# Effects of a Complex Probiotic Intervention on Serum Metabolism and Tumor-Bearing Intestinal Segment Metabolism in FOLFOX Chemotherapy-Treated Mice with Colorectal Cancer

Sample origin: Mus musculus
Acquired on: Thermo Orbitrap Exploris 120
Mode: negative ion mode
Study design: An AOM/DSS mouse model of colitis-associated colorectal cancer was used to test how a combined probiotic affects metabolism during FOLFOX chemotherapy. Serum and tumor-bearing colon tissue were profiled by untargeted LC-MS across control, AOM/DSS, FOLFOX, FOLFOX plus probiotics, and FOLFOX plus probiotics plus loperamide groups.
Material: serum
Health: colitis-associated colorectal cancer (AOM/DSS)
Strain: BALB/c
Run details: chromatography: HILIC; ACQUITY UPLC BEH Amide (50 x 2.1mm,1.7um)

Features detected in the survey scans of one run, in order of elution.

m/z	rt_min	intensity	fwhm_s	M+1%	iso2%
1052.011	1.45	7.9e5	30	-	-
1012.759	1.45	2.0e5	28	67	-
786.996	1.45	1.9e5	29	-	-
766.001	1.45	1.7e5	29	-	-
865.595	1.45	1.6e5	12	-	-
905.753	1.45	1.6e5	27	-	-
1091.764	1.45	1.5e5	24	-	-
915.512	1.45	1.5e5	25	-	-
213.026	1.45	1.4e5	9	-	-
1160.512	1.45	1.1e5	11	-	-
363.207	1.45	8.2e4	5	-	-
1052.677	1.46	5.3e5	29	-	-
231.044	1.46	3.4e5	11	-	-
1076.015	1.46	1.5e5	27	-	-
1025.012	1.46	1.0e5	9	-	-
942.011	1.47	4.1e5	29	-	-
1010.760	1.47	2.6e5	27	-	-
1106.013	1.47	2.2e5	28	-	-
809.534	1.47	1.6e5	12	72	-
1169.271	1.47	1.1e5	13	-	-
1032.346	1.48	2.7e5	29	34	-
867.609	1.48	2.4e5	12	80	-
943.260	1.48	2.0e5	26	-	-
929.261	1.48	1.7e5	29	116	-
1080.509	1.48	1.4e5	18	-	-
981.672	1.48	1.4e5	29	-	-
1066.758	1.48	1.2e5	11	-	-
971.009	1.48	9.9e4	5	-	-
839.580	1.49	1.6e6	14	52	-
837.504	1.49	4.4e5	28	-	-
800.670	1.49	2.3e5	30	-	-
1171.268	1.49	1.9e5	24	113	-
933.753	1.49	1.9e5	8	-	-
903.258	1.49	1.8e5	29	-	-
941.512	1.49	1.8e5	28	-	-
1065.760	1.49	1.7e5	29	106	-
764.669	1.49	1.5e5	23	-	-
893.002	1.49	1.3e5	11	-	-
1034.010	1.49	1.3e5	7	-	-
866.598	1.49	1.2e5	10	-	-
1024.013	1.49	1.2e5	9	-	-
1146.016	1.49	1.0e5	6	-	-
837.564	1.50	5.8e5	12	58	-
947.004	1.50	5.1e5	28	-	-
1078.513	1.50	3.1e5	23	94	-
785.665	1.50	2.4e5	29	-	-
944.674	1.50	2.4e5	23	-	-
869.621	1.50	1.8e5	12	-	-
984.004	1.50	1.6e5	29	-	-
981.006	1.50	1.6e5	23	-	-
220.031	1.50	1.3e5	5	-	-
1143.268	1.50	1.2e5	8	-	-
643.657	1.50	1.1e5	7	-	-
657.332	1.50	1.1e5	7	-	-
158.033	1.52	1.0e6	5	-	-
140.009	1.52	6.8e5	5	-	-
979.344	1.52	5.1e5	30	-	-
930.758	1.52	3.2e5	23	85	-
1077.015	1.52	2.5e5	28	93	-
977.346	1.52	2.2e5	29	-	-
1031.015	1.52	2.0e5	29	-	-
1184.020	1.52	1.7e5	13	83	-
196.046	1.52	1.7e5	3	-	-
1063.266	1.52	1.5e5	15	-	-
899.553	1.52	1.4e5	11	-	-
839.253	1.52	1.2e5	20	-	-
837.004	1.53	6.3e5	30	-	-
1051.345	1.53	6.2e5	30	-	-
70.946	1.53	5.9e5	31	-	-
904.256	1.53	2.0e5	28	-	-
1005.683	1.53	2.0e5	5	-	-
1104.515	1.53	1.9e5	17	-	-
1159.016	1.53	1.8e5	29	-	-
920.502	1.53	1.4e5	17	-	-
928.760	1.53	1.4e5	16	-	-
1186.516	1.53	1.4e5	21	-	-
1075.516	1.53	1.4e5	19	-	-
932.005	1.53	1.4e5	15	89	-
1047.351	1.53	1.2e5	5	-	-
821.000	1.53	1.1e5	9	-	-
1014.256	1.53	9.8e4	5	-	-
918.505	1.54	2.7e5	13	87	-
785.498	1.54	1.9e5	21	-	-
1103.017	1.54	1.8e5	29	98	-
891.505	1.54	1.7e5	28	-	-
1015.010	1.54	1.6e5	30	-	-
1157.018	1.54	1.4e5	23	128	-
692.001	1.54	1.2e5	5	-	-
818.338	1.54	1.0e5	13	-	-
944.008	1.55	9.7e5	29	88	-
839.001	1.55	5.3e5	30	-	-
1013.347	1.55	2.7e5	29	-	-
1107.011	1.55	2.2e5	29	-	-
1012.683	1.55	1.9e5	29	-	-
906.253	1.55	1.8e5	21	59	-
1170.769	1.55	1.8e5	27	-	-
1145.267	1.55	1.5e5	27	-	-
837.257	1.55	1.5e5	24	-	-
819.003	1.55	1.5e5	29	-	-
1118.762	1.55	1.4e5	8	-	-
767.997	1.55	1.4e5	12	-	-
732.995	1.55	1.3e5	8	-	-
1026.009	1.55	1.3e5	8	-	-
1091.265	1.55	1.2e5	9	-	-
93.511	1.55	1.1e5	9	-	-
877.255	1.55	1.0e5	7	-	-
797.651	1.56	3.2e5	7	42	-
1105.014	1.56	2.8e5	28	-	-
916.010	1.56	2.0e5	27	-	-
1052.512	1.56	2.0e5	27	-	-
1173.764	1.56	1.8e5	23	-	-
1146.765	1.56	1.7e5	5	90	-
942.760	1.56	1.6e5	26	-	-
642.993	1.56	1.5e5	29	-	-
892.504	1.56	1.5e5	22	-	-
1131.516	1.56	1.5e5	10	-	-
1079.262	1.56	1.4e5	9	-	-
838.252	1.56	1.4e5	27	-	-
675.665	1.56	1.3e5	5	-	-
901.552	1.56	9.2e4	8	-	-
924.575	1.56	8.9e4	5	-	-
94.183	1.57	4.6e5	6	-	-
784.001	1.57	2.5e5	29	-	-
1031.681	1.57	2.5e5	29	-	-
1184.518	1.57	1.7e5	27	97	-
1159.515	1.57	1.7e5	17	-	-
861.657	1.57	1.7e5	9	-	-
890.007	1.57	1.6e5	27	122	-
1186.017	1.57	1.5e5	23	78	-
470.279	1.57	1.1e5	3	-	-
1169.272	1.57	1.1e5	7	-	-
889.007	1.57	1.0e5	10	-	-
942.510	1.58	4.6e5	29	-	-
305.053	1.58	3.3e5	5	-	-
93.959	1.58	2.3e5	13	-	-
1011.759	1.58	2.3e5	29	-	-
94.294	1.58	2.2e5	9	-	-
903.587	1.58	1.8e5	7	51	-
729.001	1.58	1.6e5	27	68	-
1156.519	1.58	1.4e5	4	-	-
827.581	1.58	1.3e5	7	-	-
1018.340	1.58	1.3e5	9	-	-
1092.016	1.58	1.1e5	6	-	-
94.405	1.58	1.0e5	6	-	-
919.558	1.58	9.4e4	3	-	-
907.601	1.59	2.8e5	10	47	-
1171.767	1.59	2.4e5	28	-	-
167.033	1.59	1.3e5	3	-	-
1078.762	1.59	1.2e5	4	-	-
795.634	1.59	1.0e5	6	-	-
837.750	1.60	1.9e5	27	-	-
1106.512	1.60	1.7e5	27	-	-
1103.517	1.60	1.6e5	4	-	-
1037.007	1.60	1.5e5	29	-	-
837.633	1.60	1.2e5	5	-	-
836.339	1.60	1.1e5	13	-	-
1024.013	1.60	1.1e5	3	-	-
971.506	1.60	1.1e5	8	-	-
1133.009	1.60	1.0e5	5	-	-
94.070	1.60	9.1e4	4	-	-
739.550	1.61	1.2e6	7	45	-
1013.259	1.61	1.9e5	27	-	-
905.256	1.61	1.7e5	29	-	-
1063.763	1.61	1.3e5	21	-	-
832.615	1.61	1.1e5	4	-	-
496.991	1.61	9.9e4	4	-	-
891.006	1.63	1.9e5	27	-	-
1064.762	1.63	1.8e5	27	110	-
1145.765	1.63	1.4e5	27	104	-
1143.767	1.63	1.2e5	5	-	-
183.006	1.63	7.9e4	3	-	-
904.755	1.65	2.2e5	28	-	-
319.239	1.65	1.5e5	22	-	-
1053.507	1.66	1.1e5	7	-	-
1108.010	1.66	9.7e4	9	-	-
1160.513	1.66	9.1e4	3	-	-
222.025	1.67	7.4e5	7	-	-
202.107	1.67	5.9e5	3	-	-
946.505	1.67	5.3e5	29	-	-
315.208	1.67	2.5e5	24	-	-
933.255	1.67	1.9e5	27	-	-
1020.004	1.67	1.5e5	29	-	-
117.019	1.68	1.6e6	7	-	-
128.035	1.68	1.5e6	15	-	-
514.282	1.68	1.5e6	3	-	-
259.012	1.68	1.2e6	2	-	-
220.064	1.68	1.1e6	2	-	-
81.948	1.68	1.1e6	3	-	-
172.097	1.68	8.9e5	2	-	-
579.388	1.68	7.7e5	3	-	-
117.055	1.68	6.7e5	3	-	-
71.013	1.68	6.3e5	5	-	-
273.169	1.68	6.3e5	3	-	-
72.943	1.68	5.7e5	31	-	-
221.029	1.68	5.2e5	3	-	-
89.969	1.68	4.0e5	31	-	-
159.029	1.68	3.0e5	15	-	-
351.216	1.68	2.2e5	3	-	-
317.224	1.68	2.0e5	24	-	-
553.323	1.68	1.7e5	9	-	-
